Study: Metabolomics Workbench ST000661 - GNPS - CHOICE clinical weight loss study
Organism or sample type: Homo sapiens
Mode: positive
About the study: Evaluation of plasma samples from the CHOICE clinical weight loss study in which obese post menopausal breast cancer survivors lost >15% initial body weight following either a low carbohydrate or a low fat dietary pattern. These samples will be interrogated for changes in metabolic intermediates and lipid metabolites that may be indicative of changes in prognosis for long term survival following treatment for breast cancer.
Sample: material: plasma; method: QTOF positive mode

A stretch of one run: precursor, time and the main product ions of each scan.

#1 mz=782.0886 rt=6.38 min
151.1469   0.06
184.0734   0.69
185.0920   0.05
239.2326   0.06
306.2831   0.15
343.1954   0.05
575.5038   1.00
598.4808   0.07
722.4890   0.17
758.5710   0.11

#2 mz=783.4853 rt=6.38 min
184.0734   1.00
185.0760   0.11

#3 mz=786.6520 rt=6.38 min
125.0002   0.05
184.0739   1.00
185.0764   0.43
186.0780   0.18
784.0898   0.11

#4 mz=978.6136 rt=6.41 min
184.0736   0.12
784.5852   1.00
978.6133   0.17

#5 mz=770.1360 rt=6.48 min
125.0066   0.06
184.0726   1.00
185.0768   0.32
186.0763   0.25
478.3273   0.06
625.5020   0.05
627.5226   0.05
628.5301   0.14
754.5897   0.08
768.5825   0.07

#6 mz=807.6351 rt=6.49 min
184.0734   0.55
602.5224   0.02
624.5034   0.09
748.4966   0.10
807.6337   1.00

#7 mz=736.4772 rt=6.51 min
125.0012   0.04
184.0740   1.00
185.0765   0.29
186.0790   0.09

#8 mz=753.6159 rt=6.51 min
125.0032   0.05
146.9879   0.04
184.0746   0.51
478.3202   0.04
502.3314   0.09
502.3544   0.04
570.5233   0.66
601.5199   0.24
694.5153   1.00
742.5804   0.14

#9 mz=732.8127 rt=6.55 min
125.0003   0.03
184.0740   1.00
185.0764   0.20
714.6005   0.04

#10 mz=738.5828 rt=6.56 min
125.0011   0.02
184.0731   0.23
185.0764   0.11
186.0775   0.11
187.0822   0.03
361.2614   0.01
597.5274   0.06
679.5303   0.02
736.2845   0.01
738.5801   1.00

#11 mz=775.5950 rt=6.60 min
184.0724   0.22
185.0780   0.05
186.0781   0.05
385.2752   0.41
386.2782   0.39
390.2780   0.25
391.2815   0.23
634.5270   0.24
757.5300   0.05
775.5941   1.00

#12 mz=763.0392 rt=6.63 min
125.0015   0.05
184.0753   1.00
185.0779   0.31
186.0793   0.12
760.1746   0.04

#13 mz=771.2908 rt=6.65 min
86.0983   0.06
125.0004   0.07
184.0744   1.00
185.0787   0.07
186.0751   0.05
761.5875   0.05
761.6104   0.04
762.5928   0.25
763.6143   0.09

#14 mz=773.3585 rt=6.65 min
184.0744   1.00
185.0776   0.17
478.3272   0.13
479.3289   0.10
504.3407   0.16
760.5710   0.17
760.5931   0.08
761.5730   0.19
761.6030   0.12
762.6014   0.24

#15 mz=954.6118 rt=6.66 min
184.0743   0.13
760.5866   1.00
954.6125   0.15

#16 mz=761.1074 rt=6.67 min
86.0977   0.03
124.9993   0.07
184.0729   1.00
758.1724   0.04

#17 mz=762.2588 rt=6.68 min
124.9991   0.07
184.0724   1.00
185.0754   0.17
759.1690   0.03

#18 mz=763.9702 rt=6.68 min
124.9991   0.04
184.0724   1.00
185.0754   0.41
186.0768   0.30
187.0799   0.04
761.1848   0.06

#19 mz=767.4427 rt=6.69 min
184.0710   0.41
185.0761   0.05
580.5328   0.15
625.5247   0.12
626.5219   1.00
707.5251   0.08

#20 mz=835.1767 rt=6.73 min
124.9997   0.05
184.0733   1.00
831.9582   0.04

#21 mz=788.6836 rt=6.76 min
125.0011   0.04
184.0741   1.00
185.0767   0.35
186.0782   0.13
786.1047   0.10

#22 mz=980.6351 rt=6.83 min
184.0732   0.11
786.5974   1.00
980.6349   0.15

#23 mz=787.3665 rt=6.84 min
125.0009   0.05
184.0744   1.00
185.0768   0.05

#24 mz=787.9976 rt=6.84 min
86.0991   0.04
125.0009   0.11
184.0742   1.00
185.0763   0.35
785.1079   0.08

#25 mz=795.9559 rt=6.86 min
125.0004   0.04
184.0735   1.00
185.0767   0.13
652.5427   0.06
653.5447   0.06
654.5464   0.41
786.5981   0.67
787.6042   0.66

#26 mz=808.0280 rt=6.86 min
86.1021   0.04
184.0721   1.00
185.0797   0.38
502.3307   0.12
625.5234   0.10
652.5453   0.21
749.5087   0.15
760.6245   0.04
786.5950   0.39
787.6097   0.41

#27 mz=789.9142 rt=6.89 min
125.0004   0.04
184.0735   1.00
185.0764   0.43
186.0779   0.32
187.0804   0.04
787.1124   0.08

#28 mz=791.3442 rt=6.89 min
125.0016   0.09
184.0730   1.00
185.0758   0.41
186.0763   0.36
187.0796   0.05
605.5504   0.15
606.5540   0.07
651.5267   0.08
787.6295   0.08
789.6247   0.18

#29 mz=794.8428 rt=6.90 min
184.0735   1.00
651.5349   0.04
652.5395   0.07
653.5424   0.62
792.0910   0.04

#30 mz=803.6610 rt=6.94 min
184.0741   0.32
185.0778   0.03
388.2919   0.01
388.3083   0.01
437.3239   0.02
744.5737   0.02
745.5749   0.03
745.5971   0.06
785.6490   0.03
803.6592   1.00

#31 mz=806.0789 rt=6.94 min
146.9837   0.02
184.0738   0.17
502.3266   0.04
502.3424   0.03
503.3376   0.08
506.3705   0.13
507.3636   0.08
604.5657   0.02
763.4470   0.03
806.0795   1.00

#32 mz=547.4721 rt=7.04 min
69.0714   0.04
427.0153   0.12
545.7307   0.07
547.4727   1.00

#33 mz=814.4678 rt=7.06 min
125.0012   0.05
184.0741   1.00
185.0767   0.25
186.0783   0.08
812.0349   0.05
812.6179   0.15

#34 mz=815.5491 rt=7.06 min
125.0009   0.04
184.0735   1.00
185.0769   0.34
186.0788   0.21
187.0808   0.03
813.0181   0.06
813.6635   0.03

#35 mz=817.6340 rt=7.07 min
184.0743   0.23
185.0755   0.09
186.0781   0.11
187.0752   0.04
634.5397   0.13
757.4983   0.03
757.5507   0.04
758.5168   0.53
759.6507   0.07
817.6448   1.00

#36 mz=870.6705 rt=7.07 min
184.0740   0.13
812.6168   1.00
870.6655   0.15

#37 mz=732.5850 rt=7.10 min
184.0734   0.29
264.2680   0.08
591.5345   1.00

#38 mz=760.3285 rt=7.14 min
124.9997   0.06
184.0737   1.00
185.0775   0.08
741.6238   0.03

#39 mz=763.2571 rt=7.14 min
125.0002   0.05
184.0733   1.00
185.0753   0.04
761.1898   0.03

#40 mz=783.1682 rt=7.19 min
125.0015   0.08
184.0734   1.00
599.5616   0.31
641.5655   0.12
723.5578   0.19
772.5917   0.04
772.6290   0.18

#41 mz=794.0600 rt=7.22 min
125.0010   0.13
184.0735   0.90
185.0766   0.07
186.0767   0.04
504.3495   0.10
506.3596   0.07
524.3635   0.09
605.5445   0.09
653.5432   0.08
788.6141   1.00

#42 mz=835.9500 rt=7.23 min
184.0729   1.00
185.0770   0.16
466.2645   0.05
651.5883   0.10
652.5348   0.05
652.5908   0.62
775.5675   0.17
776.5295   0.09
776.5801   0.63
776.6179   0.07

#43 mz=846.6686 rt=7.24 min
184.0729   0.38
788.6160   1.00

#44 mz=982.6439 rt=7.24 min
184.0733   0.10
788.6151   1.00
982.6480   0.21

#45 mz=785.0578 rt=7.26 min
125.0005   0.03
184.0736   0.71
253.2532   0.05
296.3020   0.05
327.2896   0.10
579.5344   1.00
767.6335   0.05

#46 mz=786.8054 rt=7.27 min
125.0005   0.06
184.0741   1.00
185.0763   0.29
768.6466   0.09
784.1572   0.07

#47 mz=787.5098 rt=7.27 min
125.0009   0.04
184.0736   1.00
185.0767   0.27
186.0779   0.06
769.6429   0.03

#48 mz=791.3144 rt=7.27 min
86.0977   0.03
125.0021   0.06
184.0734   1.00
185.0761   0.27
186.0774   0.14
788.1343   0.12
788.6337   0.03
789.6177   0.10

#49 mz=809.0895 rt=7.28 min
146.9862   0.05
184.0727   0.20
624.5756   0.17
625.5772   1.00
748.5649   0.06
749.5593   0.76
749.5794   0.28
749.6093   0.14
809.0862   0.25
809.0999   0.05

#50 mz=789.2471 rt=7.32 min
125.0002   0.05
184.0733   1.00
185.0738   0.04
786.1232   0.05

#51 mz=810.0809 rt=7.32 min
184.0753   0.75
626.5040   0.07
626.5552   0.11
626.5743   0.21
626.5965   0.16
627.5178   0.15
750.5635   1.00
750.5958   0.08

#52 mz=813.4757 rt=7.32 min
125.0001   0.04
184.0735   1.00
185.0761   0.18
186.0776   0.05

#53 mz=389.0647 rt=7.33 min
116.9687   0.36
134.9779   0.05
195.0355   1.00
371.0569   0.16
389.0661   0.05

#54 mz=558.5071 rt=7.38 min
257.2159   0.10
285.2427   0.30
313.2719   0.32
341.3067   0.17
523.4772   1.00
523.5353   0.09
558.5020   0.06

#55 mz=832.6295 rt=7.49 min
184.0734   1.00
185.0734   0.11
627.5501   0.03
649.5116   0.20
691.5751   0.03
773.5018   0.22
773.5421   0.17
774.6475   0.21
803.1151   0.04
830.0978   0.04

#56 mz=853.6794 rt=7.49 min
184.0738   0.08
185.0775   0.02
670.6096   0.11
736.6104   0.01
793.5074   0.05
793.5901   0.02
794.5181   0.01
794.6009   0.14
795.6470   0.03
853.6680   1.00

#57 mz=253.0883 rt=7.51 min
59.0649   0.39
88.9372   0.07
114.9525   0.04
116.9685   0.74
134.9788   0.04
152.9893   0.05
195.0366   1.00
253.0894   0.11

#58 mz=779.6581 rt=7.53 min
184.0729   0.30
359.2575   0.20
387.2911   0.59
388.2909   0.90
392.2908   0.33
393.2899   0.21
421.3301   0.18
596.5952   0.21
638.5600   0.76
779.6568   1.00

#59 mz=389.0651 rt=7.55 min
116.9686   0.30
134.9788   0.04
195.0353   1.00
371.0551   0.16
389.0661   0.07

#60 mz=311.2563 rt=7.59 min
79.0561   0.04
97.0636   0.02
146.8714   0.10
148.8869   0.05
232.9719   0.10
237.2186   0.07
250.9952   0.03
293.0014   0.19
311.2588   1.00

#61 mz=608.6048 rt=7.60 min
327.0864   0.06
328.0804   0.10
383.1398   0.07
384.1421   0.20
439.2031   0.24
440.2064   0.52
495.2623   0.24
496.2721   1.00
551.3267   0.17
552.3323   0.92

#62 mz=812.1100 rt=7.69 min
184.0742   0.67
626.5846   0.61
626.6039   0.29
627.5879   0.35
628.5984   0.34
628.6246   0.13
750.5844   0.69
751.5873   0.19
752.5875   0.87
809.6484   1.00

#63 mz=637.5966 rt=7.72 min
337.2744   0.17
338.2777   0.19
339.2900   0.17
340.2937   0.21
602.5229   1.00
620.5345   0.16

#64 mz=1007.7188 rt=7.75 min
184.0728   0.15
813.6875   1.00
1007.7158   0.20

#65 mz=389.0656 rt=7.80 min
116.9690   0.36
134.9782   0.03
152.9886   0.03
195.0368   1.00
371.0558   0.17
389.0602   0.05

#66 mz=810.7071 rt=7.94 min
184.0733   0.32
264.2692   0.24
612.6089   0.16
616.5616   0.04
630.6174   0.45
648.6295   0.09
751.5907   0.07
792.6694   1.00

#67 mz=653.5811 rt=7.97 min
59.0649   1.00
264.2669   0.45
265.2684   0.24
617.6119   0.28
635.6061   0.56

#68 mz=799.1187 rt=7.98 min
184.0703   0.04
217.0170   0.85
264.2585   0.05
411.0462   1.00
605.0806   0.30
618.6097   0.24
781.0856   0.34
799.1115   0.23

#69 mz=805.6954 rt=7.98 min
127.0061   0.01
184.0729   0.15
185.0764   0.06
186.0791   0.05
187.0817   0.02
622.4884   0.04
746.4792   0.02
802.9882   0.01
803.1880   0.01
805.6982   1.00

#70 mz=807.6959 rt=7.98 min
184.0739   0.05
359.2610   0.02
360.2614   0.02
388.2930   0.02
624.6285   0.10
666.5944   0.02
748.5100   0.02
748.5611   0.02
748.6211   0.21
807.6934   1.00

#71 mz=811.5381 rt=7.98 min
184.0735   0.14
217.0177   0.48
612.6155   0.05
616.5668   0.04
617.5124   1.00
631.6226   0.07
752.5317   0.04
752.5873   0.05
793.6801   0.21
811.5464   0.83

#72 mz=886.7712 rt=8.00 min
86.0987   0.04
184.0712   0.08
455.2510   0.05
681.6198   0.18
703.6057   0.21
826.6479   0.18
827.6030   1.00
868.6191   0.06
886.7703   0.88

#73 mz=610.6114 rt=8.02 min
121.0989   0.15
247.2414   0.32
265.2494   0.66
311.2579   0.24
313.2795   0.24
603.5275   0.99
603.5466   0.50
610.6073   1.00

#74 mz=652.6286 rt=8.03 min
59.0638   0.23
264.2727   0.10
355.2826   1.00
379.2885   0.69
381.3066   0.24
407.3178   0.43
547.4727   0.85
575.5028   0.57
575.5334   0.11
634.6266   0.23

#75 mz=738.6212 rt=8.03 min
361.2738   0.09
439.3080   0.17
439.3405   0.14
465.3629   0.40
467.3827   0.44
493.3984   0.33
549.4829   0.31
549.5148   0.42
577.5213   0.55
738.6287   1.00

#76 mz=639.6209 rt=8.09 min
337.2747   0.05
338.2777   0.06
339.2900   0.28
340.2939   0.31
341.3057   0.06
342.3095   0.07
604.5392   1.00
622.5494   0.07

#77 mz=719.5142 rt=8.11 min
319.1903   0.11
321.2127   0.71
375.2266   0.38
395.2570   0.05
578.5132   0.08
641.5393   0.09
659.4937   1.00

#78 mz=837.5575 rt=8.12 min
217.0175   0.29
643.5284   1.00
654.6151   0.41
778.6110   0.77
835.0379   0.05
837.5579   0.30

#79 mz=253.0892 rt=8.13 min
59.0640   0.52
114.9506   0.06
116.9690   0.75
134.9788   0.07
195.0368   1.00
253.0895   0.08

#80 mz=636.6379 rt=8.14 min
252.2753   0.09
262.2561   0.08
264.2693   0.52
282.2817   0.11
600.6154   0.16
618.6195   1.00
618.6683   0.04
636.6401   0.24

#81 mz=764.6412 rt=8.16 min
184.0770   0.04
282.2797   0.05
287.2384   0.05
306.2978   0.03
327.2952   0.10
443.3141   0.07
467.3739   0.18
491.3758   0.28
575.5044   0.08
579.5374   1.00

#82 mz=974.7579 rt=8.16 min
264.2697   0.16
614.6291   0.08
632.6401   1.00
780.5500   0.37
794.6918   0.15
839.7552   0.12
914.6796   0.44
956.7199   0.16
956.7510   0.67
974.7449   0.72

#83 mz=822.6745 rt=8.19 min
184.0735   0.13
609.6395   0.05
633.6209   0.07
638.6304   0.04
639.6470   0.43
731.3625   0.04
763.6364   1.00
763.6907   0.05
820.1137   0.07

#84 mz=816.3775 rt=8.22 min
86.0992   0.03
125.0000   0.04
184.0739   1.00
185.0758   0.05
604.0403   0.03
622.0498   0.03
797.6783   0.05
797.6943   0.04
798.0657   0.06
813.1028   0.06

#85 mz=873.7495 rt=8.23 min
184.0738   0.20
813.5898   0.03
814.5878   0.04
815.7003   1.00
873.7557   0.09

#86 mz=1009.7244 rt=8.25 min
184.0733   0.17
815.7009   1.00
1009.7300   0.26

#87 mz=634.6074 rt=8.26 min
236.2384   0.03
250.2531   0.33
264.2700   0.08
268.2643   0.03
598.5947   0.12
616.6029   1.00
634.6140   0.22

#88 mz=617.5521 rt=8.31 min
195.0364   0.24
262.2519   0.86
263.2585   1.00
264.2701   0.31
265.2686   0.22
281.2750   0.26
423.3448   0.16
599.5919   0.16
599.6036   0.65
615.6018   0.14

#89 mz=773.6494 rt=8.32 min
184.0720   0.08
264.2746   0.04
392.3953   0.06
601.2682   0.02
614.6279   0.14
632.6406   0.53
712.5963   0.03
755.6450   0.14
771.1683   0.02
773.6440   1.00

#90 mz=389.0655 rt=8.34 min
116.9688   0.38
134.9789   0.05
152.9888   0.03
195.0362   1.00
371.0563   0.20
389.0627   0.06

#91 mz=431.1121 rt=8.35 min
116.9686   0.20
116.9801   0.04
134.9790   0.05
195.0364   0.73
237.0833   1.00
431.1137   0.05

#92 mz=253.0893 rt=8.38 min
59.0635   0.42
88.9389   0.03
114.9517   0.04
116.9684   0.82
134.9788   0.06
152.9880   0.03
195.0362   1.00
253.0915   0.11

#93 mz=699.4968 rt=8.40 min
370.3604   0.09
579.5439   0.26
601.5189   0.16
601.5447   0.05
699.4958   1.00

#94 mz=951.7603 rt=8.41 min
140.0690   0.15
184.0725   0.09
653.4183   0.05
854.6902   0.06
866.7161   0.10
880.7555   0.06
901.6317   0.10
933.7238   0.15
951.7599   1.00

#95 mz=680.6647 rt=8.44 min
59.0640   0.12
381.3044   0.05
383.3122   0.04
409.3386   0.06
547.4716   0.03
604.6017   0.03
663.4587   0.05
670.6149   0.12
678.5032   0.04
680.6637   1.00

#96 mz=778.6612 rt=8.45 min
221.0460   0.25
462.2878   0.07
473.3296   0.29
479.3828   0.06
595.4741   0.11
718.5122   0.10
725.6031   0.10
743.6251   1.00
761.6306   0.19
778.6552   0.82

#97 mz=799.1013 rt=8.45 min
217.0182   0.56
393.0374   0.04
411.0468   1.00
587.0526   0.12
605.0759   0.31
781.0817   0.05
799.1040   0.12

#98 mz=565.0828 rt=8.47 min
116.9685   0.05
195.0358   0.28
268.9498   0.05
310.9969   0.07
329.0082   0.15
353.0475   0.05
371.0538   1.00
565.0786   0.08

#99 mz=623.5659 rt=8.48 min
236.2386   0.06
264.2702   0.14
265.2712   0.14
282.2811   0.04
339.2864   0.04
341.3029   0.08
587.5926   0.10
604.6068   0.04
605.5479   0.12
605.6038   1.00

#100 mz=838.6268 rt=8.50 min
217.0167   0.09
644.5938   1.00
779.6013   0.03
838.6239   0.66

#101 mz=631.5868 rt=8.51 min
250.2517   0.05
252.2683   0.09
253.2753   0.08
263.2594   0.14
264.2697   1.00
265.2710   0.62
282.2823   0.11
283.2816   0.10
601.6091   0.19
613.6108   0.34

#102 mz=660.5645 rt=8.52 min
262.2520   0.09
264.2650   0.14
282.2806   0.01
660.5682   1.00

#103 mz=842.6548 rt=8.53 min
116.9681   0.07
184.0746   0.14
195.0363   1.00
630.6107   0.05
648.5797   0.05
783.5820   0.06
784.5870   0.06
840.0355   0.04

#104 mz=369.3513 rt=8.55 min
109.1016   0.04
121.0986   0.04
135.1155   0.03
147.1146   0.09
175.1387   0.11
175.1499   0.03
201.1672   0.07
229.2000   0.06
243.2101   0.06
369.3479   1.00

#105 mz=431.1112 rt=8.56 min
116.9681   0.20
134.9780   0.04
152.9981   0.03
195.0356   0.75
237.0825   1.00
431.1056   0.06

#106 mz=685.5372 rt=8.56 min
684.6450   0.11
685.1877   0.04
685.4446   0.27
685.5383   1.00
685.5958   0.18
685.6281   0.63

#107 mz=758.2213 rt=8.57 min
207.0293   0.02
221.0845   0.04
281.0520   0.17
341.0173   0.07
355.0689   0.06
415.0389   0.06
429.0888   0.08
475.0111   0.03
503.1085   0.11
758.2205   1.00

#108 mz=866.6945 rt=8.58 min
184.0734   0.08
217.0189   0.05
654.6425   0.04
670.6025   0.07
671.6121   0.23
672.6204   1.00
781.5570   0.03
808.6123   0.04
848.7034   0.11
866.6968   0.90

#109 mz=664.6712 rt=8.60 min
59.0639   0.14
279.2867   0.14
496.2711   0.17
606.6223   0.18
608.4000   0.29
628.6331   0.09
629.5403   0.22
646.5563   0.08
646.6445   0.83
664.6644   1.00

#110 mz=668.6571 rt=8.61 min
300.2867   0.04
339.2871   0.04
369.2948   0.03
395.3139   0.02
409.3336   0.05
563.4962   0.03
633.5740   0.11
650.6401   0.14
650.6639   0.04
668.6533   1.00

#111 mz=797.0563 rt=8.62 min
340.8984   0.06
427.0113   0.13
491.3807   0.04
497.3828   0.10
500.9161   0.06
523.3969   0.23
577.5157   0.11
603.0295   1.00
670.6015   0.05
797.0613   0.49

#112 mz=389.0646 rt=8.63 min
116.9686   0.39
134.9784   0.05
152.9890   0.03
195.0363   1.00
371.0557   0.17
389.0665   0.06

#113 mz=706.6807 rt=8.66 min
59.0617   0.05
59.0695   0.05
409.3306   0.30
433.3351   0.14
435.3401   0.14
461.3625   0.16
547.4730   1.00
629.5342   0.17
690.6381   0.27
706.6710   0.56

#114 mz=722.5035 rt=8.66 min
282.2808   1.00
432.3388   0.10

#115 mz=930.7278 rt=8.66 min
124.9963   0.01
184.0750   0.12
601.5228   0.04
639.5065   0.02
870.5291   0.01
870.6061   0.03
871.6489   0.06
877.7346   0.05
930.7359   1.00

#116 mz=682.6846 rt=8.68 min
59.0636   0.14
184.0770   0.10
264.2663   0.22
553.3284   0.06
619.5980   0.17
619.6218   0.51
622.0460   0.12
637.6331   0.24
665.5902   0.18
682.6777   1.00

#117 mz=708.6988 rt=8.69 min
59.0639   0.21
69.0741   0.04
184.0761   0.07
548.4713   0.17
549.4843   0.23
593.5622   0.12
663.4617   0.74
691.5666   0.13
708.7025   1.00

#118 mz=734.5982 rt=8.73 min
184.0745   0.09
382.9914   0.02
418.3323   0.13
432.3611   0.06
478.3648   0.04
609.2497   0.09
734.5912   1.00
